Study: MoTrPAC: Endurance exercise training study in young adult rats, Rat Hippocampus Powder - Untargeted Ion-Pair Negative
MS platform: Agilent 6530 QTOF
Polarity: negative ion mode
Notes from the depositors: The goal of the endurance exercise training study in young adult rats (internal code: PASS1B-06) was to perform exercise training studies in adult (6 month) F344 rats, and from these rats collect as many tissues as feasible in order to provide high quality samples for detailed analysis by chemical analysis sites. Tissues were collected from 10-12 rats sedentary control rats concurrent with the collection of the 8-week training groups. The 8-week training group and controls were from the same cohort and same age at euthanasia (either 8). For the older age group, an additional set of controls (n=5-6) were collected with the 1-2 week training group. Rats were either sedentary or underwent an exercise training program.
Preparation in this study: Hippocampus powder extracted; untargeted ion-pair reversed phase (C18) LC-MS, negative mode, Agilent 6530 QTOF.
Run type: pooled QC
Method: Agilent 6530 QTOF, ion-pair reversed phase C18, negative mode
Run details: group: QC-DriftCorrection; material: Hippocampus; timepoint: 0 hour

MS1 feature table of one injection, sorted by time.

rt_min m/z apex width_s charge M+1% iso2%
13.46 784.043 1.6e3 8 - - -
13.46 636.025 1.3e3 6 - - -
13.47 316.921 2.6e3 15 - - -
13.47 679.037 2.4e3 20 - - -
13.47 757.037 2.3e3 11 - - -
13.47 514.285 2.2e3 9 - - -
13.47 651.033 2.1e3 35 - - -
13.47 807.039 2.1e3 19 - - -
13.47 631.028 2.0e3 27 - - -
13.47 667.032 2.0e3 30 - - -
13.47 861.050 1.9e3 26 - - -
13.47 657.032 1.8e3 24 - - -
13.47 640.040 1.7e3 25 - - -
13.47 661.043 1.6e3 30 - - -
13.47 913.067 1.4e3 9 - - -
13.47 794.039 1.4e3 10 - - -
13.47 650.038 1.2e3 15 - - -
13.47 553.032 9.8e2 6 - - -
13.47 537.020 9.5e2 11 - - -
13.49 709.037 2.9e3 38 - - -
13.49 665.040 2.5e3 24 - - -
13.49 701.032 2.4e3 27 - - -
13.49 883.060 2.4e3 27 - - -
13.49 823.050 2.4e3 40 - - -
13.49 831.055 2.3e3 40 - - -
13.49 851.056 2.3e3 25 - - -
13.49 737.041 2.3e3 27 1 64 -
13.49 809.042 2.3e3 27 - - -
13.49 687.036 2.1e3 17 - - -
13.49 833.042 2.1e3 19 - - -
13.49 685.039 2.0e3 25 - - -
13.49 897.057 2.0e3 29 - - -
13.49 863.063 1.9e3 19 - - -
13.49 736.051 1.9e3 12 - - -
13.49 887.068 1.6e3 13 - - -
13.49 628.040 1.5e3 23 - - -
13.49 704.055 1.5e3 9 - - -
13.49 625.025 1.5e3 8 - - -
13.49 599.018 1.4e3 39 - - -
13.49 860.049 1.3e3 23 - - -
13.49 946.063 1.2e3 7 - - -
13.49 939.052 1.2e3 15 - - -
13.49 882.063 1.2e3 21 - - -
13.49 874.060 1.1e3 9 - - -
13.49 987.076 1.0e3 12 - - -
13.49 796.042 1.0e3 17 - - -
13.51 783.047 2.6e3 43 - - -
13.51 843.049 2.6e3 26 - - -
13.51 603.034 2.4e3 11 - - -
13.51 689.034 2.3e3 20 - - -
13.51 839.050 2.1e3 30 - - -
13.51 869.055 2.1e3 32 - - -
13.51 877.049 2.0e3 31 - - -
13.51 853.051 2.0e3 25 - - -
13.51 788.052 1.9e3 40 - - -
13.51 790.056 1.5e3 13 - - -
13.51 955.074 1.3e3 10 - - -
13.51 945.075 1.2e3 5 - - -
13.51 963.067 1.1e3 7 - - -
13.52 241.145 3.0e3 8 - - -
13.52 633.035 2.5e3 42 1 46 -
13.52 803.053 2.5e3 13 1 51 -
13.52 697.042 2.3e3 31 - - -
13.52 813.048 2.2e3 23 - - -
13.52 821.052 2.2e3 37 - - -
13.52 731.043 2.0e3 18 - - -
13.52 942.948 1.8e3 8 - - -
13.52 875.049 1.8e3 26 - - -
13.52 691.036 1.7e3 31 - - -
13.52 728.046 1.7e3 9 - - -
13.52 712.034 1.7e3 24 - - -
13.52 1112.900 1.7e3 9 - - -
13.52 774.037 1.5e3 6 - - -
13.52 909.054 1.5e3 34 - - -
13.52 907.070 1.4e3 24 - - -
13.52 674.040 1.3e3 11 - - -
13.52 820.043 1.2e3 12 - - -
13.52 973.057 1.0e3 25 - - -
13.52 626.031 9.7e2 13 - - -
13.54 797.049 2.7e3 43 - - -
13.54 759.041 2.5e3 45 - - -
13.54 771.043 2.4e3 34 - - -
13.54 326.122 2.4e3 9 - - -
13.54 835.048 2.3e3 31 - - -
13.54 740.047 2.1e3 35 - - -
13.54 665.033 2.1e3 23 1 57 -
13.54 865.055 1.9e3 28 - - -
13.54 706.042 1.7e3 14 - - -
13.54 676.049 1.6e3 12 - - -
13.54 607.020 1.5e3 16 - - -
13.54 609.031 1.5e3 12 - - -
13.54 518.059 1.4e3 9 - - -
13.54 842.052 1.3e3 8 - - -
13.54 433.082 1.3e3 6 - - -
13.54 872.069 1.3e3 7 - - -
13.56 745.041 2.5e3 15 - - -
13.56 825.048 2.5e3 33 - - -
13.56 737.037 2.4e3 21 1 59 -
13.56 743.039 2.2e3 44 1 54 -
13.56 833.052 2.2e3 35 - - -
13.56 659.033 2.1e3 27 - - -
13.56 703.038 2.1e3 33 - - -
13.56 854.055 1.8e3 34 - - -
13.56 411.100 1.8e3 8 - - -
13.56 655.024 1.7e3 7 - - -
13.56 653.024 1.7e3 13 - - -
13.56 1027.924 1.6e3 6 - - -
13.56 764.050 1.5e3 14 - - -
13.56 1197.879 1.4e3 7 - - -
13.56 692.048 1.4e3 17 - - -
13.56 323.148 1.4e3 10 - - -
13.56 597.026 1.3e3 11 - - -
13.56 943.076 1.2e3 16 - - -
13.56 604.036 1.1e3 13 - - -
13.57 447.134 4.2e3 6 1 34 -
13.57 765.042 2.7e3 40 - - -
13.57 669.027 2.6e3 20 - - -
13.57 787.046 2.5e3 22 - - -
13.57 767.043 2.5e3 28 1 47 -
13.57 775.041 2.4e3 40 1 58 -
13.57 723.038 2.3e3 46 - - -
13.57 755.045 2.2e3 49 - - -
13.57 815.050 2.2e3 24 - - -
13.57 793.040 2.2e3 9 - - -
13.57 687.029 1.9e3 23 - - -
13.57 532.112 1.9e3 6 - - -
13.57 645.027 1.9e3 11 1 49 -
13.57 613.023 1.7e3 19 - - -
13.57 702.059 1.6e3 8 - - -
13.57 857.973 1.4e3 8 - - -
13.57 893.053 1.4e3 18 - - -
13.57 728.032 1.4e3 10 - - -
13.57 780.050 1.3e3 14 - - -
13.57 826.068 1.3e3 5 - - -
13.57 569.017 1.2e3 17 - - -
13.57 581.022 1.2e3 12 - - -
13.57 892.057 1.1e3 17 - - -
13.57 626.041 9.8e2 7 - - -
13.59 787.051 3.2e3 23 - - -
13.59 785.049 2.4e3 47 - - -
13.59 801.048 2.3e3 20 - - -
13.59 817.053 2.3e3 42 - - -
13.59 749.045 2.1e3 43 - - -
13.59 619.024 2.1e3 18 - - -
13.59 735.040 2.0e3 28 - - -
13.59 661.031 1.9e3 19 - - -
13.59 617.080 1.8e3 8 - - -
13.59 861.058 1.8e3 26 - - -
13.59 889.064 1.8e3 28 - - -
13.59 812.056 1.6e3 13 - - -
13.59 800.049 1.5e3 27 - - -
13.59 510.131 1.4e3 5 - - -
13.59 615.029 1.3e3 15 - - -
13.59 636.016 1.3e3 9 - - -
13.59 923.073 1.2e3 13 - - -
13.59 798.060 1.2e3 8 - - -
13.59 644.038 1.1e3 10 - - -
13.59 924.061 1.1e3 12 - - -
13.59 585.015 1.1e3 12 - - -
13.59 557.006 1.1e3 14 - - -
13.61 805.046 2.6e3 38 - - -
13.61 795.041 2.5e3 25 - - -
13.61 725.042 2.3e3 53 - - -
13.61 809.047 2.1e3 23 1 71 -
13.61 867.061 2.1e3 27 - - -
13.61 879.053 2.0e3 9 - - -
13.61 873.060 1.9e3 14 - - -
13.61 871.057 1.8e3 31 - - -
13.61 770.051 1.7e3 43 - - -
13.61 327.196 1.6e3 41 - - -
13.61 905.057 1.6e3 23 - - -
13.61 915.074 1.5e3 17 - - -
13.61 746.049 1.5e3 19 - - -
13.61 927.076 1.2e3 5 - - -
13.61 888.064 1.1e3 26 - - -
13.61 951.069 1.0e3 25 - - -
13.61 967.064 9.8e2 7 - - -
13.61 971.068 9.5e2 13 - - -
13.62 841.048 2.7e3 38 - - -
13.62 781.046 2.6e3 46 - - -
13.62 715.041 2.3e3 34 - - -
13.62 853.057 2.2e3 14 - - -
13.62 695.039 2.1e3 30 1 64 105
13.62 681.036 2.1e3 28 - - -
13.62 885.064 1.8e3 26 1 80 -
13.62 726.044 1.7e3 20 - - -
13.62 643.026 1.7e3 18 - - -
13.62 778.055 1.7e3 23 - - -
13.62 911.049 1.5e3 40 - - -
13.62 720.047 1.4e3 4 - - -
13.62 670.031 1.4e3 29 - - -
13.62 617.018 1.3e3 19 - - -
13.62 630.027 1.3e3 6 - - -
13.62 933.052 1.3e3 37 - - -
13.62 567.012 1.1e3 17 - - -
13.62 949.082 1.1e3 5 - - -
13.64 747.040 2.6e3 35 - - -
13.64 727.036 2.5e3 52 - - -
13.64 729.039 2.4e3 40 1 71 -
13.64 753.046 2.4e3 37 1 59 -
